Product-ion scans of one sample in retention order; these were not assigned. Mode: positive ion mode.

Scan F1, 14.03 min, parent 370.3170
73.0452 12
74.0497 9
74.0922 9
97.1061 35
135.9950 10
161.0481 14
213.0535 9
218.1773 10
265.0226 9
266.9977 100
268.9853 9
275.1476 9

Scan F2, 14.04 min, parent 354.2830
93.0750 60
133.0557 67
141.0940 60
150.0912 45
161.1366 48
175.1365 50
185.9793 50
217.1915 72
226.1659 100
254.0885 45
267.0003 45
267.0125 84
323.1093 50

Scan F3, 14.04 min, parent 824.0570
94.8616 10
135.0510 5
175.1239 5
179.2215 5
235.1849 5
253.2977 4
254.1902 7
275.1747 5
289.2075 5
292.2219 4
345.2171 4
357.1470 5
410.2734 5
425.3210 6
456.3952 7
559.5187 5
616.4710 5
667.4047 6
686.0364 6
739.5369 5
740.5543 6
740.5757 7
740.6354 8
769.7309 5
780.5278 7
808.8077 5
824.0518 100

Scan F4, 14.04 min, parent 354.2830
62.9922 49
88.0177 65
93.0720 45
105.0751 55
139.1112 37
150.0950 78
163.1327 39
179.0881 55
182.0747 100
192.1072 39
193.0839 51
207.1167 35
221.1251 45
222.1286 55
227.2518 37
244.2069 78
250.9678 63
252.0698 51
268.2202 49
280.1123 73
285.8658 41
354.2823 76

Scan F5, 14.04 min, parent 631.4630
282.1500 23
291.2132 19
297.2422 41
325.1445 19
357.2279 22
361.2212 21
379.2285 43
408.4876 19
416.2711 23
428.2268 30
448.3475 22
478.9314 22
479.2802 19
503.4489 31
508.3416 19
521.3140 29
550.9557 19
566.7065 22
572.5022 24
587.4213 22
591.0574 41
613.4590 19
614.4771 30
631.4548 100

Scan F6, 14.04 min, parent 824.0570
97.1012 36
175.1432 44
220.1948 41
231.1297 30
314.2072 28
407.2655 35
444.2906 30
446.4741 52
465.3629 28
496.3609 28
536.3567 30
591.9889 42
619.5314 30
624.4476 31
739.5254 100
739.5955 30
741.0760 30
760.6405 33
780.6921 36
783.6130 38
802.5230 31
818.6030 30

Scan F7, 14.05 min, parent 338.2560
95.0822 46
97.0938 44
117.0688 46
123.1078 44
149.1427 51
153.1282 95
157.0925 49
165.0462 44
235.1022 44
265.0116 44
267.2017 100
298.3129 83
323.2639 88
331.9820 46

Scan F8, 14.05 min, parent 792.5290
89.0682 31
115.1120 26
157.0936 42
256.2019 23
270.2475 23
375.2974 100
519.3331 19
523.4146 25
535.3787 22
537.4406 35
568.3445 22
679.4581 20
702.0982 23
792.5289 43

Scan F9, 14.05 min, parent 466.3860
86.0658 56
155.0358 58
181.1088 100
200.1541 46
249.1363 48
299.1692 42
299.1805 38
383.1283 48
384.3288 69
425.3745 52
426.3799 46

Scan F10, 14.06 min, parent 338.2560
83.0497 100
83.0842 93
85.0640 56
85.0998 44
95.0470 59
123.1108 59
137.1318 61
145.0657 44
157.1071 71
170.0977 44
170.1559 68
177.1730 66
212.1976 68
213.1056 49
257.1372 44
323.2632 44

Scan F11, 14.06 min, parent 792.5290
117.0902 9
157.1018 16
166.1261 10
225.1051 9
244.1547 13
291.1456 9
312.1797 20
324.9159 9
333.3303 13
389.7642 12
447.3339 12
493.2842 9
495.3192 9
538.4862 10
550.4559 10
687.8223 12
707.4832 12
742.1343 13
746.5118 15
746.5351 16
748.5715 9
792.5390 100

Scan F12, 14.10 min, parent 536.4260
93.0602 10
121.0995 13
170.0978 9
173.1369 11
186.0829 9
186.0896 11
186.0975 14
189.1337 10
197.1568 19
278.1960 16
282.2128 25
282.2219 38
298.2153 100
299.2132 19
406.3107 24
424.3090 10
425.3207 12
478.1784 10
495.3913 12
496.3459 9
519.4235 9

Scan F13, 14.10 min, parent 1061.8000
293.8694 6
427.3192 5
431.0803 5
626.3037 7
786.7328 6
810.8499 6
846.0937 5
917.9528 6
1033.6290 6
1057.6508 6
1061.7903 100

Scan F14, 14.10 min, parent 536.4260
124.0871 8
139.1057 7
175.0819 11
186.0908 24
219.2126 8
282.2219 8
282.2749 7
298.2160 76
299.2282 7
406.3058 9
413.8242 34
415.0488 16
425.3141 16
455.9352 9
476.4001 7
536.4281 100

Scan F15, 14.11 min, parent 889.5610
223.1378 2
223.1704 2
276.7254 5
291.2182 3
557.4518 2
576.4292 2
637.4268 2
654.4382 3
737.4903 2
808.9962 2
845.6219 2
849.0181 4
889.5487 100

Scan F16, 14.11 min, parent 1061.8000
322.2411 32
533.3837 16
869.6302 17
903.5118 23
977.6958 22
1030.6383 22
1035.6477 100
1044.0039 21

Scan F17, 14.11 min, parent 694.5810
115.0768 74
145.0722 74
287.1935 43
291.2189 69
302.2038 43
341.2864 50
445.2935 100
479.3867 48
513.9991 50
539.4070 57
597.6263 71
602.3764 50
607.4598 79
631.5092 100
635.4344 45
676.5724 57
676.5907 69
677.4406 43

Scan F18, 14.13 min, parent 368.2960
148.1787 89
163.1100 71
166.9654 64
171.1080 64
205.1582 100
211.0758 100
213.1547 71
291.1950 79
309.2114 79
326.9649 82
330.3067 82

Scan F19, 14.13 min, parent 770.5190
107.0790 4
115.0762 3
149.1324 4
175.1283 8
198.0721 4
253.2132 3
254.2235 4
387.3721 10
433.2671 4
505.1130 4
506.3368 8
513.4812 7
546.8216 6
560.3494 4
573.4987 8
669.9398 4
688.9697 4
703.1951 4
709.5618 3
713.5750 3
735.4213 4
750.9517 6
754.3114 3
770.5220 100

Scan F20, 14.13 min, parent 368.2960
111.0768 35
137.0545 39
153.0228 90
159.1201 100
229.1331 65
258.2262 43
277.1241 35
287.1588 35
299.2714 43
309.1491 63
326.9713 84
327.2410 35
327.2721 37
327.9583 41
327.9751 43
332.2552 43
335.2201 39
351.3018 67

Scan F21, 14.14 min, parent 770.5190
381.3344 7
400.2425 9
407.3136 6
425.2623 5
447.2999 10
468.3759 7
527.7250 8
529.4957 5
583.8782 5
604.9622 8
647.0552 5
691.5059 6
739.4847 5
770.5254 100

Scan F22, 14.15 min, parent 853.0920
52.0183 34
175.1361 34
185.1129 32
204.1623 46
224.0678 45
233.1643 36
233.1724 45
291.2110 48
297.0816 62
298.0906 89
299.0672 39
344.0145 41
356.0720 71
357.0619 45
357.0856 46
371.1029 100
375.1083 36
432.0875 36
446.1276 89
447.1285 34
459.3712 62
465.3465 71
474.3464 41
505.3264 32
516.8892 43
524.3773 36
524.4442 36
580.5573 36
715.9456 36
737.4551 34
739.0394 77
746.7424 55
761.5043 48
793.6211 32
812.9782 39

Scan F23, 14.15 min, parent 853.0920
117.0877 15
215.1452 15
224.1652 15
261.1825 15
262.1456 15
281.0449 19
283.0684 18
291.2186 19
349.2606 15
357.0773 19
359.0692 13
372.0983 14
372.1115 16
373.0974 47
373.3002 16
374.0766 17
383.1588 13
417.2563 21
431.0811 16
445.1146 14
449.1180 18
482.3642 14
523.3856 17
633.4779 16
639.4690 22
654.4352 14
746.4944 17
766.7246 13
770.2884 14
770.9247 14
793.4913 15
812.9553 15
847.5545 22
853.0977 100

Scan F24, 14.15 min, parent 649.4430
145.1047 5
212.0973 4
232.1647 3
249.2197 4
325.3120 4
333.1978 4
373.2621 3
392.2489 14
425.3113 4
450.3510 4
532.3290 3
540.3837 4
561.3624 6
564.3801 4
586.5285 3
589.5284 3
593.3764 6
604.4755 3
619.3822 3
621.0350 4
639.1882 4
649.4515 100

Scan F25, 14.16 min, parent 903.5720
74.1027 4
408.8929 4
473.8399 4
590.3417 3
657.6155 6
696.5906 3
841.6760 7
883.6031 7
886.4054 3
887.3115 3
903.5618 100

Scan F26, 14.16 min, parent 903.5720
153.1681 100
206.1364 32
336.2067 32
505.3923 37
570.0193 42
805.5864 53
820.6955 60
876.5927 32
887.5692 40
888.8392 47

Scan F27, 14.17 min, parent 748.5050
53.0354 4
129.1035 4
196.1767 4
222.1060 4
281.0500 12
299.2577 4
357.2441 4
435.3474 4
447.3132 4
483.3465 8
563.4455 5
563.6369 4
583.8573 4
613.3846 5
621.6262 4
653.3907 6
663.5263 8
668.6489 4
675.4328 5
684.2685 13
688.4843 11
706.9630 5
713.5259 4
714.6940 4
726.3031 6
748.5081 100

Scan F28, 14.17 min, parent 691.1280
160.0969 62
183.0677 100
194.0480 33
227.0441 55
284.0607 87
285.0470 40
313.2737 51
322.2311 45
336.9899 33
344.0267 36
347.0147 44
360.0726 33
374.1210 45
519.7686 44
602.4960 36
618.2336 38
650.9541 40
674.4834 40

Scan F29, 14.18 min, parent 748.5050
117.0724 3
154.1760 3
157.1239 3
186.1238 4
207.1020 5
279.1653 3
281.0574 5
315.0881 3
417.0275 3
453.3762 7
477.0017 2
486.1512 7
490.0603 3
497.3378 3
634.4288 5
689.5449 6
692.1420 3
733.4509 3
748.5059 100

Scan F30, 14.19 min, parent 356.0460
95.0886 59
163.1488 39
177.0667 76
223.0105 39
267.0036 48
267.9910 39
268.0055 46
279.1977 41
315.2018 39
329.1939 43
341.0293 100

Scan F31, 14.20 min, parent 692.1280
74.0970 4
81.0682 4
154.1710 4
173.1283 4
259.1122 7
291.2126 8
296.8453 4
316.9939 5
353.3333 10
391.1888 6
451.3198 4
474.3495 6
538.3915 5
573.4146 5
583.5928 6
608.3636 5
629.5071 4
646.5213 4
653.4240 4
692.1335 100

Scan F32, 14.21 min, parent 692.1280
150.1012 69
191.1251 22
224.1052 22
256.2400 28
299.1042 37
359.3039 31
405.9885 27
411.1976 24
420.9663 29
473.3529 22
481.6502 38
489.2367 23
510.3255 29
546.4588 23
548.4949 24
549.3484 23
550.3756 28
558.3364 41
599.5393 26
607.4420 100
656.5015 22
661.9852 24
674.6589 28

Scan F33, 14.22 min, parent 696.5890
97.1039 32
159.1164 30
201.1207 33
242.1441 33
253.1698 30
348.1118 33
375.2991 30
389.2482 47
390.3809 38
409.3925 30
410.3893 38
414.0545 37
539.2692 33
595.4526 75
611.4548 33
616.7576 30
634.5348 40
650.5377 42
652.5677 100
661.5426 45
668.6328 32
679.5869 33
680.6308 45
696.5971 47

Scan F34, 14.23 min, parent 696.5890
116.0893 19
151.0965 9
159.1112 8
243.1737 22
269.0748 11
311.3137 21
351.7202 8
366.2878 8
411.3042 10
424.2499 10
508.4359 11
540.4730 9
543.3856 11
549.2568 19
597.5605 15
615.3118 10
616.4902 12
652.3698 9
652.5344 11
653.3822 8
677.5754 8
678.6129 100

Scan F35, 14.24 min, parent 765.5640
74.1039 49
117.0881 32
133.0889 32
177.1186 51
279.0940 25
283.2578 30
312.3321 28
322.2171 27
415.2491 27
430.2727 35
464.4119 27
524.0783 25
539.6061 30
634.8735 35
674.4724 25
681.3585 28
681.3819 30
702.6520 52
721.4321 31
726.7233 100
726.9877 25
765.5730 25

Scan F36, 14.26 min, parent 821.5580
99.0814 13
108.0860 19
277.1559 10
302.1469 16
414.3768 12
540.9545 27
549.4238 13
558.3637 10
617.5743 10
641.4264 20
651.1126 12
656.4243 12
718.6687 11
735.9892 17
737.5250 13
737.6072 12
738.5292 12
757.5536 11
758.3892 10
777.6710 11
794.1689 16
821.5555 100

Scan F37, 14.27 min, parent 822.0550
245.0774 7
308.2657 6
319.2345 6
339.2522 6
397.2144 6
415.3630 7
451.2365 6
509.3189 6
559.9609 10
593.4695 6
605.4597 7
749.4482 12
779.5926 8
822.0654 100

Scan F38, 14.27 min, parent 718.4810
120.0727 33
157.0977 43
177.1463 44
232.0701 35
233.1780 37
261.1901 65
301.0848 100
311.2898 35
358.1794 35
365.2458 43
396.2576 61
480.3885 72
494.2446 78
505.3307 63
513.2589 33
547.4636 35
552.3657 33
593.0183 37
593.3890 37
605.3998 39
621.2226 50
627.3444 33
629.5647 41
645.4419 46
672.4055 41
677.4537 50
681.6467 43
691.2902 41

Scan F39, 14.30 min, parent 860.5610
157.1115 15
250.1988 7
274.8729 6
411.3720 8
465.3380 7
481.7244 20
502.9160 5
535.2498 6
588.4851 6
609.3648 5
672.6362 6
678.4458 9
797.5643 14
797.7236 8
809.9788 6
815.4637 6
820.9386 5
860.5565 100

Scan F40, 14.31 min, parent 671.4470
175.1326 45
239.1474 67
249.1610 37
282.0551 35
327.1943 37
356.2224 51
369.3723 43
387.2183 100
402.9797 55
446.2804 61
459.2719 47
467.3197 39
495.3158 86
496.3309 35
524.3552 80
583.3914 35
587.4802 35
616.8254 35
635.5276 37
644.7328 35
653.4187 53
656.7029 73

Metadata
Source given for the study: cover crops
Preparation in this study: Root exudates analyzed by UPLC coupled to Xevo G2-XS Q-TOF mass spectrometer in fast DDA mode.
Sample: material: root exudate
Project: CoverCrop RootExudates LCMS/MS DDA
Repository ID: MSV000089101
